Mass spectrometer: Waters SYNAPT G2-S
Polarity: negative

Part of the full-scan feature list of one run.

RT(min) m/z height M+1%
3.08 228.124 5.2e3 -
3.08 397.149 1.7e3 -
3.08 547.014 1.6e3 -
3.08 137.024 1.1e3 -
3.08 287.149 9.5e2 -
3.08 103.004 9.4e2 -
3.08 341.089 8.1e2 -
3.08 313.070 8.1e2 -
3.08 429.082 4.1e2 -
3.10 128.108 3.4e3 -
3.10 642.174 2.9e3 -
3.10 199.098 1.9e3 -
3.10 881.207 1.4e3 -
3.10 101.025 6.9e2 -
3.10 692.152 3.4e2 -
3.12 332.115 2.7e3 -
3.12 469.072 2.3e3 25
3.12 433.112 1.9e3 29
3.12 583.010 1.5e3 -
3.12 223.061 9.4e2 -
3.12 292.045 8.8e2 -
3.12 346.130 7.3e2 -
3.12 565.117 5.5e2 -
3.12 531.045 3.9e2 -
3.12 313.162 3.8e2 -
3.15 289.164 1.6e3 -
3.15 307.175 1.5e3 -
3.15 283.153 9.2e2 -
3.15 497.132 5.8e2 -
3.15 372.147 3.7e2 -
3.15 195.066 3.0e2 -
3.16 399.164 2.6e3 -
3.16 404.180 2.0e3 -
3.16 211.061 1.9e3 -
3.16 302.052 6.7e2 -
3.16 379.174 5.5e2 -
3.16 539.118 4.8e2 -
3.16 315.180 4.1e2 -
3.16 285.133 3.0e2 -
3.18 637.136 3.0e3 31
